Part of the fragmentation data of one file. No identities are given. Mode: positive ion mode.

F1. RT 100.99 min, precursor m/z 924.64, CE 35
m/e INTENSITY
486.68 19
496.95 68
504.96 48
528.86 35
561.52 22
566.92 26
651.75 18
720.58 100
733.26 23
763.77 30
790.53 61
803.44 21
856.82 25
858.83 56
859.60 20
860.28 22
862.40 59
885.47 41
906.42 33
908.47 66
910.19 88
911.44 71

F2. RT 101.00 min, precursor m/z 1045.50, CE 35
m/e INTENSITY
365.95 24
424.44 30
473.35 58
496.10 35
570.26 31
587.44 87
688.29 20
700.65 27
701.80 35
758.41 35
789.65 35
835.21 55
861.70 22
865.15 38
874.56 25
886.50 40
900.53 29
970.18 63
971.63 37
972.65 57
1027.68 100
1033.55 58

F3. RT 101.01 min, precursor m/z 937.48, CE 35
m/e INTENSITY
919.95 100

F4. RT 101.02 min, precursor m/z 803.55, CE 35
m/e INTENSITY
398.28 5
560.70 7
637.83 5
642.49 6
663.93 8
688.42 6
694.76 13
717.16 14
719.16 6
759.06 5
784.02 5
786.02 100
786.87 14
788.51 80
789.48 10
793.99 4

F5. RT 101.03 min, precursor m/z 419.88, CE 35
m/e INTENSITY
148.90 15
274.30 18
274.98 37
293.04 29
303.96 15
330.04 14
345.04 19
346.07 31
360.09 20
360.98 17
362.89 20
364.05 18
375.53 19
378.77 17
391.66 14
395.77 17
396.72 25
401.20 59
402.20 100
403.12 18
411.18 31
420.07 31

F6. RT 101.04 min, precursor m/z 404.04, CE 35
m/e INTENSITY
143.66 17
244.90 20
266.97 16
269.85 20
282.94 51
287.11 17
288.09 46
327.23 21
331.27 22
339.18 30
342.35 26
343.35 31
346.91 23
359.19 16
359.96 34
360.89 27
376.03 16
377.83 25
381.62 17
385.20 100
386.35 65
394.63 42

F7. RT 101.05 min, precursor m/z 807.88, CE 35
m/e INTENSITY
426.42 21
539.41 23
588.16 63
601.49 25
612.50 32
621.81 48
676.22 24
679.31 21
692.64 37
706.86 18
722.80 20
729.15 17
734.56 41
740.28 24
747.70 24
758.49 32
764.84 60
788.33 100
789.68 93
790.36 18
791.49 90
796.35 96

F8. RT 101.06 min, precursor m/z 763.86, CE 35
m/e INTENSITY
743.43 11
746.27 100

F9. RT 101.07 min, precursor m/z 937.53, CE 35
m/e INTENSITY
919.96 100
921.04 7

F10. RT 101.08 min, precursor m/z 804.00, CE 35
m/e INTENSITY
345.06 7
482.86 4
518.89 6
560.92 6
588.38 5
630.42 4
635.58 5
657.80 9
661.80 5
663.35 5
695.98 6
737.33 7
760.04 7
783.47 5
785.81 90
786.56 82
788.76 100
789.78 36
790.64 10
791.36 11
792.57 12
795.13 17

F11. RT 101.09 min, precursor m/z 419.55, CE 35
m/e INTENSITY
126.81 34
148.86 36
274.86 95
292.26 25
293.13 43
301.08 23
303.80 26
329.84 27
359.30 37
361.11 34
363.18 30
374.18 26
376.27 25
377.97 59
395.68 39
396.71 37
401.24 100
402.24 68
407.34 22
410.00 39
410.75 43
419.69 61

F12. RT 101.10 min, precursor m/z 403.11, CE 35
m/e INTENSITY
261.68 28
270.10 24
282.21 12
288.25 29
314.04 12
329.56 19
331.25 21
340.32 23
342.30 34
343.07 14
345.19 15
346.12 17
358.13 33
359.17 12
360.11 24
362.01 28
379.69 30
384.19 100
385.16 59
393.25 15
393.87 20
403.08 30

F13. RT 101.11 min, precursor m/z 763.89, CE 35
m/e INTENSITY
743.50 12
746.30 100

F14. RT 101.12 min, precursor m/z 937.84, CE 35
m/e INTENSITY
920.19 100
920.86 12

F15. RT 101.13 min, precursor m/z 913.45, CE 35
m/e INTENSITY
457.89 30
513.36 73
569.66 88
669.53 32
685.59 74
687.33 30
704.75 43
731.32 30
736.36 40
738.88 33
749.85 31
752.67 35
759.01 36
767.54 50
821.04 35
827.77 55
829.03 41
842.97 70
895.73 100
896.46 30
897.47 59
903.61 67

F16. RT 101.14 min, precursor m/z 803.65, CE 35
m/e INTENSITY
477.50 6
577.52 5
616.84 4
618.84 8
624.56 4
629.53 8
666.26 5
676.29 8
688.53 5
733.36 15
784.09 11
785.84 73
788.43 100
789.38 12
790.13 5
795.07 5

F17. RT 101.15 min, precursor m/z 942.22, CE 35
m/e INTENSITY
747.59 4
770.78 4
772.55 6
871.41 6
922.04 22
924.63 100
925.60 20
927.21 12
930.00 8

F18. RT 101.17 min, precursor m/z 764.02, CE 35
m/e INTENSITY
743.56 16
746.35 100

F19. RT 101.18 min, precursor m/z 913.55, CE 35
m/e INTENSITY
572.57 35
630.56 38
645.21 53
676.71 43
707.62 63
722.78 48
730.81 46
749.44 32
767.42 68
783.00 37
798.66 46
800.46 37
826.76 54
831.75 47
870.13 54
887.26 56
894.15 39
895.45 33
896.31 64
896.93 62
900.11 58
902.27 100

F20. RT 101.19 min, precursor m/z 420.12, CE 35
m/e INTENSITY
274.51 13
303.69 17
310.09 15
330.03 15
331.07 9
344.03 10
346.13 13
347.19 9
349.42 9
351.65 15
360.29 9
363.16 13
364.13 21
376.08 17
377.17 11
378.96 18
396.65 16
401.68 51
402.38 35
403.16 100
410.74 14
419.80 23

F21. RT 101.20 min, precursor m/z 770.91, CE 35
m/e INTENSITY
750.55 10
752.95 100
753.93 7
758.82 6

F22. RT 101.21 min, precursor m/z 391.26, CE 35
m/e INTENSITY
224.84 28
263.01 31
308.57 29
316.99 39
317.82 29
319.02 35
327.14 56
330.36 37
333.20 55
334.86 45
347.06 55
348.98 28
350.03 73
355.44 34
362.76 54
367.85 85
373.07 100
376.47 29
378.55 34
381.56 48
382.25 58
385.66 60

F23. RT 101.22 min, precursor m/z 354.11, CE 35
m/e INTENSITY
209.03 23
279.96 41
282.57 26
283.38 42
290.00 25
291.99 32
294.22 56
295.25 37
296.06 26
308.93 32
309.94 71
313.11 42
326.90 38
328.84 39
335.44 68
336.07 76
337.10 100
343.66 29
344.78 47
346.20 25
350.71 32
354.00 57

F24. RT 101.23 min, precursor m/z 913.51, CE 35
m/e INTENSITY
439.51 17
490.20 17
541.16 28
687.56 22
726.32 22
728.49 21
733.45 26
734.35 30
747.68 23
751.33 28
764.09 25
767.62 63
770.63 18
798.58 43
800.76 17
842.84 35
846.19 68
849.33 51
895.31 47
896.67 100
897.95 66
900.57 82

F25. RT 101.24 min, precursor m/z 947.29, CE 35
m/e INTENSITY
929.70 100
930.76 8
932.46 8
933.83 7

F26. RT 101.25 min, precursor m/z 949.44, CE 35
m/e INTENSITY
353.96 11
468.87 11
549.59 34
678.23 9
681.12 12
688.68 23
705.91 18
788.24 9
807.54 10
808.67 16
818.89 9
836.68 27
872.77 12
878.55 22
884.64 52
892.11 14
929.85 30
931.31 78
931.93 100
932.59 69
933.99 41
935.14 20

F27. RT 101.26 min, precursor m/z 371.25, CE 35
m/e INTENSITY
159.02 6
180.91 8
215.02 100
255.28 12
267.16 4
315.05 7
347.85 7
353.16 30

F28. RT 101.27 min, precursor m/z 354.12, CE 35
m/e INTENSITY
173.00 26
191.12 16
209.11 29
236.87 13
268.00 18
282.21 17
283.09 29
290.15 17
292.18 15
295.01 16
296.01 16
308.94 16
309.98 24
312.99 48
330.80 57
335.34 80
336.07 52
337.04 100
339.11 16
342.38 25
344.85 33
353.94 46

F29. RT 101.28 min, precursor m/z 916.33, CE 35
m/e INTENSITY
291.11 32
405.16 33
461.06 39
688.63 36
689.38 100
710.10 30
728.60 89
754.04 87
766.21 36
780.14 51
792.15 82
793.11 80
823.85 35
849.50 97
855.31 72
882.24 66
895.92 33
898.83 45
901.94 52
902.73 59
907.72 75
909.54 41

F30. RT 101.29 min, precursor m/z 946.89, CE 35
m/e INTENSITY
929.31 100
931.38 5

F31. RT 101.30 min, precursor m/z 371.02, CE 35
m/e INTENSITY
181.05 9
211.00 5
215.02 100
255.22 12
267.13 4
297.22 5
315.22 11
352.23 11
353.27 21
356.40 5
370.93 9

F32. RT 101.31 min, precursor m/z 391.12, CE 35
m/e INTENSITY
262.97 29
264.09 29
300.77 35
304.79 48
317.46 41
319.00 36
319.76 51
331.25 36
332.73 40
335.15 33
346.92 37
347.98 40
349.14 35
367.39 48
368.12 38
372.40 100
373.28 87
374.37 31
378.78 39
381.02 45
381.86 45
391.11 77

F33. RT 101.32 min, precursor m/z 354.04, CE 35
m/e INTENSITY
210.90 17
264.04 20
279.92 21
283.24 55
284.24 21
291.74 17
293.95 20
310.16 24
311.05 26
312.84 36
325.63 21
328.94 20
329.95 17
330.93 35
335.22 100
336.19 79
337.26 36
338.22 14
339.18 15
345.03 22
348.13 15
354.04 46

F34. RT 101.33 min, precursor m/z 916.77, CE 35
m/e INTENSITY
558.50 36
596.52 62
618.78 45
653.55 26
688.66 21
690.50 25
715.03 40
733.02 63
753.75 43
767.94 34
782.78 76
789.61 47
790.21 31
793.82 30
799.10 25
824.84 51
896.35 27
898.34 25
900.41 61
901.77 32
905.43 100
911.45 26

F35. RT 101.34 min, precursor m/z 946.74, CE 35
m/e INTENSITY
929.25 100

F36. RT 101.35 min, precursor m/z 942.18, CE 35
m/e INTENSITY
460.16 9
594.32 5
739.52 7
765.86 11
771.11 12
809.86 8
813.38 5
822.14 6
855.56 8
858.90 7
866.34 12
870.52 13
873.55 9
876.16 11
877.40 14
880.61 6
921.76 26
924.68 100
926.86 24
927.95 17
930.17 23
930.99 20

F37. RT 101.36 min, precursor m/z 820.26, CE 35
m/e INTENSITY
349.21 8
364.33 17
377.28 7
385.12 4
510.99 7
600.46 15
605.41 9
613.57 5
624.44 9
630.89 5
652.31 10
665.70 9
672.50 23
688.69 9
735.09 15
748.69 12
774.55 10
778.83 19
802.51 60
803.34 15
804.79 100
807.26 42

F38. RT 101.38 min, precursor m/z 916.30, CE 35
m/e INTENSITY
575.63 37
609.28 60
628.62 39
634.22 35
712.52 37
724.37 39
740.66 29
745.16 36
755.29 38
760.00 44
786.30 41
806.46 35
835.40 55
839.24 92
851.26 38
854.45 38
879.10 61
898.45 100
899.70 31
900.44 53
903.85 37
908.75 49

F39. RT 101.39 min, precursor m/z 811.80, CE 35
m/e INTENSITY
653.02 4
699.72 4
749.93 8
793.56 8
794.51 18
796.48 100
797.38 16
799.72 6

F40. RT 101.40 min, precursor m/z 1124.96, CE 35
m/e INTENSITY
774.99 48
812.83 81
813.55 59
836.85 36
850.90 42
870.34 33
878.30 43
922.72 42
928.68 42
942.97 91
957.03 40
967.14 47
972.44 100
989.92 36
992.01 56
1035.69 40
1043.27 64
1045.75 36
1048.55 52
1054.09 67
1109.52 65
1111.64 43

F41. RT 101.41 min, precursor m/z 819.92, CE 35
m/e INTENSITY
458.30 5
489.46 5
515.48 5
578.41 6
659.94 13
666.11 10
688.66 6
695.04 18
698.29 5
699.57 8
702.56 6
706.41 21
713.44 5
731.24 14
737.27 17
739.63 5
755.80 12
759.72 11
801.70 69
802.53 29
804.78 100
809.68 8

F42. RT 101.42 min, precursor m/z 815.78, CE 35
m/e INTENSITY
474.59 24
575.53 24
586.71 26
595.18 17
602.33 12
613.34 16
672.41 12
701.68 15
733.95 50
744.70 14
747.01 12
749.42 14
754.68 13
771.27 38
772.20 100
773.85 14
774.89 11
797.42 29
799.10 31
799.90 15
800.99 14
806.21 14

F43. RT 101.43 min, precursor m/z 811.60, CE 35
m/e INTENSITY
488.17 5
680.36 11
684.96 5
692.66 9
721.77 5
722.74 4
742.97 5
749.10 5
791.79 12
794.15 68
796.35 100
797.17 10
800.32 5
811.43 5

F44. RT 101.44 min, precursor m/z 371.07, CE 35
m/e INTENSITY
158.95 5
181.03 7
210.97 4
214.90 100
255.08 11
267.20 5
314.95 10
347.71 5
352.47 5
353.27 32
370.88 6

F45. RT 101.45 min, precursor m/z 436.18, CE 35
m/e INTENSITY
211.75 11
223.97 39
241.85 25
259.63 10
262.07 48
275.16 10
287.93 38
293.25 6
304.24 100
320.47 6
330.06 24
345.95 6
346.99 6
362.21 7
363.35 17
375.22 6
375.99 14
390.20 13
392.39 7
407.70 77
418.15 29
435.99 10

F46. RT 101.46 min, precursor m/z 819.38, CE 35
m/e INTENSITY
294.90 5
405.90 9
542.34 6
589.13 7
613.56 14
671.31 11
673.47 8
676.78 5
700.43 5
705.60 20
712.88 13
741.53 5
743.59 7
754.80 17
763.33 6
774.44 4
790.51 5
801.71 26
803.19 47
804.04 100
804.91 15
807.62 10

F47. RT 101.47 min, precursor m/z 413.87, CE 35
m/e INTENSITY
118.88 32
244.03 18
276.55 17
277.18 100
278.12 21
296.04 27
301.20 35
339.43 16
341.30 20
350.26 23
353.04 19
354.13 25
368.21 42
370.15 26
371.08 23
372.43 28
386.10 18
390.29 18
390.93 42
395.18 61
396.23 64
414.13 16

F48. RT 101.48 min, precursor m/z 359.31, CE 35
m/e INTENSITY
188.15 6
210.85 9
239.19 6
249.07 7
284.83 7
289.04 10
295.12 7
298.86 100
299.96 6
300.93 8
314.86 11
316.90 10
318.10 14
330.77 6
332.59 8
335.70 22
340.51 17
341.42 40
349.86 17
352.33 11
353.51 14
359.34 15

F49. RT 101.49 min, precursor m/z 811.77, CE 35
m/e INTENSITY
601.87 9
615.29 7
616.81 5
654.95 4
669.08 15
703.47 4
718.40 6
720.85 6
734.86 5
739.70 12
745.62 9
791.98 9
794.17 74
795.80 50
796.54 100
797.52 6
798.67 37
801.50 7
802.90 5

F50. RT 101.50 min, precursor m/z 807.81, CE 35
m/e INTENSITY
342.80 17
474.10 16
570.37 29
579.45 31
625.27 28
664.44 19
671.44 15
676.54 38
692.99 23
693.63 22
717.23 35
723.46 15
738.08 21
738.76 23
746.01 33
784.46 13
789.75 75
790.43 66
792.29 89
794.41 100
799.02 59
802.64 28

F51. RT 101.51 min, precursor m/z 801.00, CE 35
m/e INTENSITY
380.30 13
388.89 19
430.57 17
488.43 13
550.37 12
556.37 17
640.85 21
655.63 11
670.71 40
673.71 9
679.79 20
688.20 16
721.44 19
730.23 39
738.21 25
755.51 10
757.11 40
757.77 22
782.24 20
783.30 31
786.14 100
789.11 11

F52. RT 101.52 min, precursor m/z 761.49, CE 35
m/e INTENSITY
740.92 4
743.18 13
743.86 100
744.77 10
745.92 9
747.03 5
749.08 7

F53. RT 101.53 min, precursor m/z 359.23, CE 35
m/e INTENSITY
173.00 12
211.10 23
231.95 13
245.08 11
270.82 10
281.54 11
284.97 14
286.06 11
286.97 16
288.24 11
289.05 16
295.28 10
298.40 17
299.08 100
314.72 20
316.92 28
320.10 21
335.68 21
340.25 49
341.28 59
353.14 10
359.53 21

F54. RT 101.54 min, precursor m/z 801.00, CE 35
m/e INTENSITY
382.41 15
426.02 17
505.12 15
567.41 30
570.46 18
644.45 40
681.20 32
682.78 33
688.18 29
712.47 42
713.41 64
721.63 21
726.17 25
728.47 21
731.61 50
756.80 17
758.43 43
782.39 99
783.65 100
784.55 61
787.35 54
789.48 72

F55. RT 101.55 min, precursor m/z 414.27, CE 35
m/e INTENSITY
260.11 14
278.08 39
296.23 35
301.19 22
326.12 16
327.24 17
338.34 16
340.04 22
345.00 13
350.21 28
351.97 15
354.07 20
358.03 13
369.23 20
370.13 16
370.91 25
373.00 32
390.11 13
390.88 27
396.16 100
397.23 45
405.02 21

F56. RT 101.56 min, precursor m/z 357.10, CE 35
m/e INTENSITY
266.95 12
268.36 14
269.09 21
271.11 19
282.45 62
284.94 28
286.01 25
286.94 100
297.00 20
302.29 11
312.95 31
328.33 11
329.15 17
333.36 17
338.35 65
339.29 42
341.22 15
345.26 11
347.87 23
351.16 13
354.12 19
356.79 71

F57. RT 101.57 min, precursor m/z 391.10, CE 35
m/e INTENSITY
224.98 56
313.28 29
316.32 30
317.13 34
318.05 46
320.29 46
331.00 33
333.37 24
334.14 35
335.50 25
346.03 39
346.98 71
347.90 51
349.31 24
363.21 38
367.07 26
367.86 57
372.65 99
373.45 100
374.31 35
381.52 32
390.97 61

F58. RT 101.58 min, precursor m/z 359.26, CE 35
m/e INTENSITY
211.00 8
270.36 8
276.42 6
287.08 10
289.36 7
294.95 7
298.97 100
300.00 7
301.04 7
303.04 11
304.63 5
314.53 11
315.26 7
316.89 15
317.87 10
322.28 8
335.90 23
340.22 28
341.20 38
342.10 6
347.13 7
359.40 13

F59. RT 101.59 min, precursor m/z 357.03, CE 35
m/e INTENSITY
254.06 15
269.02 32
282.13 61
282.85 21
285.06 20
285.83 34
287.04 100
292.23 19
296.19 25
296.96 19
298.43 16
313.24 32
314.69 17
326.59 17
329.28 30
330.64 22
334.75 16
338.17 44
339.36 40
344.82 20
347.62 23
356.84 41

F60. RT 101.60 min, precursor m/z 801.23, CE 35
m/e INTENSITY
496.20 26
601.65 38
629.87 29
641.41 20
654.40 15
656.18 18
665.62 37
678.55 16
689.44 14
715.14 13
734.85 17
735.92 15
739.07 50
741.74 17
756.63 27
760.44 21
780.61 78
783.36 100
784.42 48
786.16 86
787.63 64
791.73 14

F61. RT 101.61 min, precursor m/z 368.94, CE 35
m/e INTENSITY
118.82 22
177.07 21
240.07 17
254.71 24
281.02 31
294.13 31
294.97 25
296.13 31
304.09 20
307.41 19
308.12 23
324.23 29
325.06 26
326.93 41
328.02 16
340.03 19
344.82 19
350.18 100
351.26 86
358.06 20
362.81 20
368.95 33

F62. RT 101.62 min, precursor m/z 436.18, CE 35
m/e INTENSITY
173.99 6
211.94 18
220.18 6
223.96 46
231.91 8
242.09 29
261.98 45
275.13 5
288.19 31
293.15 7
304.05 100
321.37 10
330.19 15
346.02 13
363.90 6
376.13 7
407.84 82
417.19 5
418.31 21
426.91 9
429.66 6
435.97 12

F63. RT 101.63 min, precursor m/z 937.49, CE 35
m/e INTENSITY
593.68 4
637.09 5
819.29 4
912.59 6
918.47 5
919.95 100
920.91 7
